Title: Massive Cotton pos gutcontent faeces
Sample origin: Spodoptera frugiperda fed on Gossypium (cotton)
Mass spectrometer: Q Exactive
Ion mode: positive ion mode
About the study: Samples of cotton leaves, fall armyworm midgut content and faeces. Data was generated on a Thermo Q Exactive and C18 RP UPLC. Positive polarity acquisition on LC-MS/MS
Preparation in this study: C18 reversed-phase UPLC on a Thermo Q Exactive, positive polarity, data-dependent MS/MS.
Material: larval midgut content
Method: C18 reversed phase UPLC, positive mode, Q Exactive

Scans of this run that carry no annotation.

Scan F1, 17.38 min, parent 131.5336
52.9631:3 53.0424:3 54.0382:3 56.8973:3 78.9995:26 88.0048:100 97.0101:12 111.0205:11 115.9643:15 116.9723:4

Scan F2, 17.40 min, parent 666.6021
121.0139:4 137.0085:16 153.0035:41 155.0191:21 171.0140:100 194.0298:8 389.2897:4 391.3060:35 588.1602:8 643.5881:29

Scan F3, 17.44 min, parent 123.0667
81.0452:13 81.0706:6 82.0658:5 95.0608:6 96.0560:9 106.0657:6 123.0668:100

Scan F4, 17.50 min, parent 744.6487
60.0451:24 86.0972:4 165.0910:44 184.0734:49 280.2633:11 298.2742:11 316.2846:100 429.3680:9 652.4935:4 741.6927:4

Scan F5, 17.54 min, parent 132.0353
78.9995:18 79.9973:12 88.0049:100 89.0026:77 97.0102:14 98.0077:11 111.0207:22 112.0184:10 115.9644:13 116.9722:11

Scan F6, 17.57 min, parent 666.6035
121.0138:6 137.0086:21 153.0035:47 155.0192:24 171.0140:100 178.0352:4 194.0300:9 391.3060:26 414.3218:4 643.5877:27

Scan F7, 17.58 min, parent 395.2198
158.9952:29 170.9950:28 173.0110:43 174.9901:38 177.0059:20 189.0058:42 313.1671:40 331.1779:100 349.1880:64 354.1940:37

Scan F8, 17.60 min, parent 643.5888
137.0085:21 153.0036:36 155.0190:22 171.0141:100 194.0300:10 374.1510:8 391.3059:32 406.1763:7 607.2566:17 643.5889:36

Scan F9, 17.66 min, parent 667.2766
137.0087:18 153.0035:44 155.0193:23 171.0141:100 172.0131:24 392.3084:18 580.2679:61 607.2559:33 644.5910:33 667.2767:35

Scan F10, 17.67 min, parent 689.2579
385.0923:3 411.1838:4 543.2367:4 579.2599:7 598.2180:16 601.2430:27 602.2506:27 629.2399:4 657.2312:17 689.2585:100

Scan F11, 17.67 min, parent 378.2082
151.0208:2 255.0678:2 333.1509:11 335.1668:43 336.2735:3 337.1824:100 353.1770:4 355.1929:43 376.1925:4 378.2088:25

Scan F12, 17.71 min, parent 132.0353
78.9995:17 79.9972:14 88.0048:100 89.0025:67 97.0100:13 98.0077:9 111.0208:16 112.0183:11 115.9643:13 117.9600:10

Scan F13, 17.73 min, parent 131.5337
56.0093:3 64.0522:3 78.9996:24 88.0049:100 91.0092:3 97.0099:7 99.1245:3 111.0206:6 115.9643:14 116.9724:4

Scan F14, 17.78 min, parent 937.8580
194.9963:17 196.9753:11 197.0117:29 198.9910:16 210.9911:18 213.0067:35 214.9859:42 229.0017:97 247.0120:10 937.8625:100

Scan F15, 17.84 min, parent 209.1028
72.0451:50 96.9957:7 120.0478:27 138.0582:21 163.0980:6 164.0739:9 173.0743:55 181.1005:6 191.0848:23 192.0688:100

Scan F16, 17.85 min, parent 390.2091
62.0220:2 94.1236:3 165.9718:2 217.1673:4 232.2028:2 345.1510:5 347.1662:14 349.1826:100 367.1934:19 390.2097:16

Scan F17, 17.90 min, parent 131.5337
78.9996:28 80.9342:4 85.0586:4 88.0048:100 97.0099:8 97.0532:5 102.9123:4 111.0206:15 115.9643:14 125.0042:4

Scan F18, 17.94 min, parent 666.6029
121.0140:5 137.0086:19 153.0035:43 155.0192:25 171.0140:100 178.0351:5 194.0302:10 389.2905:4 391.3060:30 643.5878:31

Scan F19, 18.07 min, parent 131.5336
78.9997:19 88.0048:100 90.1022:5 91.0091:5 97.0100:15 111.0207:11 115.9644:14 118.0130:4

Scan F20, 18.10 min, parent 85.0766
58.0658:9 61.0085:2 61.0103:2 68.0502:13 85.0766:100

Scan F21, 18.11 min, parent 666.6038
137.0086:13 153.0036:36 155.0192:24 171.0140:100 178.0351:3 194.0301:9 389.2906:3 391.3061:30 414.3218:4 643.5879:31

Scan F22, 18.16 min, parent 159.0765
66.0345:10 71.0610:100 72.0815:6 87.0558:8 88.0592:5 91.0297:5 113.0714:28 117.9599:14 118.0403:20 132.0560:21

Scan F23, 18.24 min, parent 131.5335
78.9996:20 85.0766:6 88.0048:100 97.0101:8 100.0110:4 100.0144:5 105.0452:5 111.0205:14 115.9643:13 116.9721:4

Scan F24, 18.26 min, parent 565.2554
215.7909:20 461.2338:52 477.2291:43 480.2456:17 524.2387:20 534.2628:100 535.2324:35 539.2648:38 549.2481:21 550.2575:21

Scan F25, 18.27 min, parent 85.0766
58.0658:10 68.0501:16 85.0766:100

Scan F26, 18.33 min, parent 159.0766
66.0346:11 71.0610:100 72.0450:12 87.0558:14 88.0591:7 105.0453:4 113.0713:43 117.9598:9 118.0402:23 132.0559:19

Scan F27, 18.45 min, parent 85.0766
58.0659:10 58.0672:2 66.9573:2 68.0501:15 85.0766:100

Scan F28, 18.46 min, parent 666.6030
121.0138:4 137.0086:21 153.0036:41 155.0192:23 171.0141:100 194.0301:10 389.2901:6 391.3058:36 414.3219:5 643.5876:39

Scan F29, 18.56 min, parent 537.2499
282.2787:3 435.1818:2 449.1984:5 463.2130:8 464.2166:2 465.2283:2 475.2136:13 475.2489:2 519.2397:18 537.2499:100

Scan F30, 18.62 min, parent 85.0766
56.0501:3 58.0658:9 68.0502:15 85.0767:100
